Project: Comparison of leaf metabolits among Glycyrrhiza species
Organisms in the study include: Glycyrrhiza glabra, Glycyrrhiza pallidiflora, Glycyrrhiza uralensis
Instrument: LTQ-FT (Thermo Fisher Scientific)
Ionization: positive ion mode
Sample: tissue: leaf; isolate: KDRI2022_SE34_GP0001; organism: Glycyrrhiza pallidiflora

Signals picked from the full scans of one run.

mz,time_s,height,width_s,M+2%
492.244,1652,3.2e4,13,-
311.995,1652,2.0e4,36,-
395.191,1653,9.6e4,6,-
418.176,1653,5.4e4,4,-
497.200,1653,4.5e4,7,-
377.042,1653,4.3e4,25,-
411.199,1655,3.2e4,6,-
295.102,1655,2.7e4,7,-
804.387,1655,2.6e4,11,-
206.106,1655,2.4e4,10,-
402.184,1655,2.3e4,11,-
594.240,1655,1.9e4,7,-
1007.509,1655,1.8e4,11,-
403.200,1656,4.0e4,7,-
1003.466,1656,3.9e4,10,-
811.380,1656,3.2e4,9,-
789.361,1656,2.8e4,6,-
789.335,1656,2.4e4,9,-
395.181,1656,2.4e4,11,-
527.234,1656,2.2e4,9,-
417.161,1658,9.6e4,11,-
414.165,1658,5.5e4,10,-
981.322,1658,4.3e4,13,-
403.190,1658,3.7e4,7,-
611.257,1658,3.7e4,9,-
405.667,1658,3.6e4,4,-
295.103,1658,3.4e4,7,-
479.144,1658,3.1e4,9,-
405.679,1658,3.1e4,9,-
405.676,1658,2.0e4,9,-
208.583,1658,1.9e4,9,-
412.224,1659,7.9e4,11,-
805.384,1659,7.4e4,9,-
417.179,1659,4.9e4,11,26
356.105,1659,4.5e4,9,-
389.207,1659,2.9e4,10,-
800.387,1659,2.6e4,9,-
805.369,1659,2.3e4,9,-
775.210,1659,2.2e4,11,-
591.213,1659,2.2e4,9,-
800.413,1659,2.1e4,9,-
805.341,1659,2.0e4,6,-
355.094,1661,7.1e4,12,-
411.199,1661,6.2e4,11,-
337.090,1661,4.0e4,7,-
749.287,1661,2.4e4,7,-
308.001,1663,5.2e4,7,-
617.148,1665,3.1e4,10,-
595.143,1665,2.1e4,9,-
757.181,1667,7.8e4,11,-
757.205,1667,6.0e4,11,-
731.240,1667,3.1e4,9,-
697.198,1667,2.5e4,15,-
779.186,1667,2.1e4,11,-
779.162,1667,1.9e4,9,-
551.140,1669,2.2e4,7,-
380.032,1673,7.1e4,26,-
252.087,1673,4.8e4,15,-
434.201,1673,4.4e4,5,-
461.200,1673,1.8e4,7,-
633.143,1674,3.7e4,11,-
385.161,1674,2.6e4,19,-
1155.278,1674,1.9e4,44,-
435.205,1676,2.9e4,7,-
867.215,1676,1.9e4,18,-
377.042,1677,4.3e4,28,83
535.145,1677,3.1e4,11,-
308.001,1678,6.5e4,38,-
580.153,1678,6.2e4,21,-
376.029,1678,5.9e4,319,-
439.153,1678,2.6e4,9,-
855.327,1678,2.3e4,6,-
579.141,1678,2.3e4,21,-
311.995,1678,2.1e4,32,-
307.994,1678,2.0e4,243,-
434.189,1680,5.7e4,11,-
439.145,1680,3.5e4,13,-
387.201,1680,3.0e4,6,-
271.188,1680,2.9e4,24,-
409.189,1680,2.4e4,11,-
236.184,1680,2.1e4,47,-
409.179,1680,1.9e4,8,-
565.147,1682,7.3e4,9,-
404.217,1682,4.7e4,11,-
282.577,1682,4.1e4,9,-
409.172,1682,4.0e4,11,-
579.128,1682,3.3e4,19,-
313.578,1682,2.0e4,12,-
1003.307,1682,2.0e4,11,-
282.572,1683,5.7e4,10,-
649.138,1683,5.6e4,14,-
627.130,1683,4.9e4,12,-
1129.304,1683,2.3e4,8,-
587.114,1683,2.3e4,11,-
1151.286,1683,2.1e4,9,-
638.302,1683,1.9e4,12,-
565.166,1685,7.2e4,11,63
282.579,1685,3.2e4,14,-
627.168,1685,2.5e4,10,-
282.581,1685,1.9e4,9,-
380.032,1687,6.7e4,14,-
775.209,1689,8.5e4,10,-
431.129,1689,3.8e4,9,-
391.233,1689,3.4e4,10,-
271.188,1689,3.3e4,26,-
408.259,1689,2.8e4,9,-
775.169,1689,1.9e4,10,-
775.194,1689,1.9e4,9,-
309.999,1691,3.8e4,8,-
589.153,1691,3.5e4,12,-
427.178,1691,2.4e4,4,-
617.206,1691,2.3e4,13,-
612.250,1691,2.3e4,13,-
567.171,1692,8.0e4,13,-
378.025,1692,4.2e4,35,-
617.148,1692,3.2e4,9,-
449.108,1692,1.9e4,10,-
595.142,1692,1.8e4,9,-
309.998,1694,5.1e4,21,-
839.275,1695,5.5e4,7,-
834.319,1695,5.2e4,7,-
426.164,1695,4.8e4,10,-
428.123,1695,3.3e4,7,-
247.097,1695,2.8e4,10,-
265.078,1695,2.8e4,7,-
431.119,1695,2.5e4,10,-
426.171,1697,3.3e4,12,-
365.157,1698,2.5e4,13,-
418.175,1699,3.1e4,4,-
411.199,1699,1.8e4,11,-
825.317,1701,6.5e4,8,-
380.032,1701,6.1e4,9,-
820.361,1701,6.0e4,8,-
414.164,1701,5.3e4,4,-
641.172,1701,3.5e4,8,-
395.191,1701,3.1e4,6,-
421.144,1701,2.6e4,6,-
469.354,1701,2.0e4,16,-
825.301,1701,1.8e4,8,-
535.145,1702,4.5e4,10,-
515.116,1702,3.3e4,8,-
389.217,1702,2.6e4,10,-
208.583,1702,2.4e4,13,-
805.384,1702,2.3e4,7,-
618.236,1702,2.2e4,7,-
751.301,1704,2.3e4,7,-
512.234,1704,2.0e4,13,-
746.345,1704,1.8e4,10,-
295.087,1704,1.8e4,24,-
405.679,1705,3.8e4,7,-
403.190,1705,3.6e4,10,-
403.200,1705,3.3e4,10,-
206.106,1705,2.7e4,10,-
479.144,1705,2.6e4,13,-
517.189,1705,2.2e4,14,-
789.376,1705,2.0e4,10,-
311.995,1705,1.8e4,38,-
806.360,1706,9.9e4,10,55
412.214,1706,9.5e4,11,19
527.234,1706,4.9e4,8,-
1005.442,1706,3.9e4,8,-
405.667,1706,3.8e4,6,-
1205.543,1706,3.5e4,8,-
651.347,1706,3.5e4,10,-
395.191,1706,3.3e4,10,-
295.102,1706,2.7e4,7,-
1200.587,1706,2.7e4,7,-
659.276,1706,2.3e4,7,-
808.335,1706,2.1e4,7,-
414.153,1706,2.0e4,11,-
237.586,1706,2.0e4,10,-
206.109,1706,1.9e4,10,-
412.224,1708,6.7e4,13,27
377.042,1708,4.8e4,21,-
398.202,1708,4.3e4,6,-
1003.466,1708,3.8e4,11,-
206.107,1708,2.5e4,7,-
492.208,1708,2.4e4,10,-
873.329,1708,2.4e4,8,-
657.333,1708,2.1e4,11,-
1123.679,1709,9.9e4,24,27
295.093,1709,8.7e4,18,-
797.343,1709,6.4e4,8,-
380.032,1709,6.2e4,8,-
689.277,1709,5.7e4,14,-
792.387,1709,4.6e4,7,-
387.202,1709,2.6e4,6,-
803.368,1709,2.3e4,10,-
363.165,1711,4.0e4,10,-
497.199,1711,3.8e4,9,-
497.163,1711,2.9e4,13,-
607.202,1711,2.3e4,12,-
409.183,1711,1.9e4,11,-
403.158,1712,9.0e4,12,-
484.276,1712,2.4e4,10,-
295.093,1713,8.1e4,7,-
492.208,1713,2.1e4,9,-
775.209,1715,4.9e4,12,-
475.218,1715,3.1e4,8,-
786.282,1715,2.9e4,10,-
